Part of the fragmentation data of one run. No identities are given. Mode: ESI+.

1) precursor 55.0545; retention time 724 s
- 51.023, 15
- 53.003, 179
- 53.039, 405
- 55.055, 999

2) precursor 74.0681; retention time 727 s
- 53.256, 56
- 56.050, 254
- 56.058, 999
- 56.980, 61
- 57.034, 70
- 58.998, 92
- 59.521, 285
- 59.524, 60
- 68.526, 408
- 69.027, 58
- 69.525, 78
- 71.029, 240

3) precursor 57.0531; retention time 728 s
- 53.003, 13
- 57.053, 999

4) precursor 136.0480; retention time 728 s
- 76.877, 104
- 91.054, 999
- 136.049, 450

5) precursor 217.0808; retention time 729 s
- 54.983, 31
- 92.081, 110
- 121.100, 32
- 129.054, 34
- 129.069, 39
- 217.081, 999

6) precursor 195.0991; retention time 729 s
- 65.976, 291
- 95.049, 431
- 107.085, 405
- 111.080, 433
- 135.002, 327
- 135.117, 546
- 138.066, 999
- 148.976, 386
- 149.097, 413
- 149.133, 469

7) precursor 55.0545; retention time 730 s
- 51.023, 14
- 53.003, 190
- 53.039, 374
- 55.055, 999

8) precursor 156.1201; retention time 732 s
- 67.043, 32
- 72.937, 79
- 75.886, 34
- 77.042, 79
- 93.036, 44
- 105.073, 999
- 113.964, 68
- 114.966, 71
- 123.083, 45
- 131.974, 37
- 132.976, 61
- 133.104, 385
- 147.120, 43

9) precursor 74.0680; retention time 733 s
- 56.050, 222
- 56.058, 999
- 57.045, 82
- 59.521, 323
- 68.526, 142
- 69.027, 107
- 69.525, 94
- 70.070, 95
- 71.029, 253
- 71.530, 95
- 74.068, 358

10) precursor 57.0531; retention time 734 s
- 53.002, 9
- 57.053, 999

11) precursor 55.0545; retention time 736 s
- 51.023, 20
- 53.003, 203
- 53.039, 375
- 55.055, 999

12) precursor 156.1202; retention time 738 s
- 69.070, 31
- 72.937, 35
- 77.042, 82
- 78.875, 33
- 90.948, 46
- 93.037, 50
- 97.056, 34
- 105.073, 999
- 113.964, 60
- 114.965, 45
- 123.083, 43
- 128.071, 33
- 131.974, 36
- 132.976, 41
- 133.104, 412
- 142.889, 37

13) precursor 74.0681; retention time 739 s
- 56.050, 260
- 56.058, 999
- 57.034, 144
- 59.521, 433
- 60.022, 72
- 60.520, 130
- 67.086, 59
- 69.027, 70
- 71.029, 118
- 71.530, 83
- 72.028, 104
- 74.068, 228

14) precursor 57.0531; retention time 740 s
- 53.003, 9
- 57.053, 999

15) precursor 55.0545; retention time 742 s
- 51.023, 15
- 53.003, 197
- 53.039, 426
- 55.055, 999

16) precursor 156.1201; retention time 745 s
- 72.937, 49
- 77.042, 100
- 93.036, 55
- 95.085, 42
- 96.089, 75
- 105.073, 999
- 110.104, 89
- 113.964, 82
- 114.966, 62
- 121.068, 46
- 131.974, 38
- 132.974, 39
- 133.104, 450

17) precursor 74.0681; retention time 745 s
- 54.042, 107
- 56.050, 312
- 56.058, 999
- 57.034, 122
- 57.045, 82
- 59.521, 277
- 60.022, 185
- 68.526, 391
- 71.029, 295
- 74.068, 333

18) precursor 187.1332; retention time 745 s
- 80.015, 56
- 83.085, 126
- 88.021, 999
- 113.154, 53
- 118.870, 55

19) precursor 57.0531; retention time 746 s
- 53.002, 8
- 57.053, 999

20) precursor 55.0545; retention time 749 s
- 51.023, 18
- 53.002, 216
- 53.039, 393
- 55.054, 999

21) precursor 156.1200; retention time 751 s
- 72.937, 41
- 77.042, 107
- 93.037, 70
- 105.073, 999
- 113.964, 47
- 114.965, 51
- 131.974, 58
- 132.975, 45
- 133.104, 353
- 138.090, 31

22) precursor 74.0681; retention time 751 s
- 55.015, 59
- 56.050, 204
- 56.058, 999
- 57.034, 156
- 59.521, 393
- 60.022, 75
- 68.526, 245
- 69.027, 128
- 69.525, 89
- 71.029, 195
- 72.028, 109
- 74.068, 226

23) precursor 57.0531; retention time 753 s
- 53.003, 10
- 57.053, 999

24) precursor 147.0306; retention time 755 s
- 64.927, 32
- 97.007, 33
- 105.070, 32
- 119.085, 56
- 122.019, 37
- 123.964, 298
- 124.015, 999
- 142.025, 147
- 147.031, 70

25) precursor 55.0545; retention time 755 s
- 51.023, 18
- 53.003, 201
- 53.039, 384
- 55.055, 999

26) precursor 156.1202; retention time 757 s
- 72.937, 34
- 73.938, 31
- 77.042, 78
- 90.948, 36
- 93.037, 41
- 105.073, 999
- 113.963, 51
- 114.966, 44
- 121.068, 43
- 123.084, 38
- 131.974, 41
- 133.104, 386

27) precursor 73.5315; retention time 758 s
- 53.039, 47
- 55.055, 999
- 56.058, 61
- 59.521, 61
- 68.526, 36

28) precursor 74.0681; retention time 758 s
- 56.050, 276
- 56.058, 999
- 57.034, 72
- 59.521, 284
- 68.526, 309
- 69.027, 100
- 69.525, 135
- 71.029, 173

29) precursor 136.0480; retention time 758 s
- 91.054, 999
- 92.049, 154
- 94.073, 233
- 136.048, 537

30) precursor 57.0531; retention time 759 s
- 53.003, 12
- 57.053, 999

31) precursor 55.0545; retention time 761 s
- 53.003, 202
- 53.039, 386
- 55.055, 999

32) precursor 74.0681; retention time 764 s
- 54.042, 75
- 56.050, 225
- 56.058, 999
- 59.521, 230
- 60.022, 95
- 60.520, 149
- 68.526, 246
- 69.027, 124
- 69.525, 91
- 70.877, 62
- 71.029, 302
- 72.028, 92
- 74.068, 306

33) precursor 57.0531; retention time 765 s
- 53.003, 12
- 57.053, 999

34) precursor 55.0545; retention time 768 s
- 53.003, 178
- 53.039, 433
- 55.055, 999

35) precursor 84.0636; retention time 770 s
- 56.050, 999
- 72.028, 249
- 78.922, 204

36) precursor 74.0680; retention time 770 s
- 56.050, 262
- 56.058, 999
- 57.034, 117
- 58.998, 92
- 59.521, 289
- 60.022, 158
- 68.526, 171
- 69.525, 114
- 71.029, 212

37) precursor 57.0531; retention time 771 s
- 53.003, 9
- 57.053, 999

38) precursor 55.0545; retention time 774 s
- 51.023, 12
- 53.003, 184
- 53.039, 390
- 55.055, 999

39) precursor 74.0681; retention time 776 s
- 56.050, 201
- 56.058, 999
- 57.034, 113
- 59.521, 218
- 60.022, 130
- 68.526, 213
- 69.027, 94
- 71.029, 223
- 74.068, 283

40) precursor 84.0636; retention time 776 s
- 55.209, 194
- 56.050, 999
- 80.867, 236

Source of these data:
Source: Homo sapiens
Material: breast milk
Method: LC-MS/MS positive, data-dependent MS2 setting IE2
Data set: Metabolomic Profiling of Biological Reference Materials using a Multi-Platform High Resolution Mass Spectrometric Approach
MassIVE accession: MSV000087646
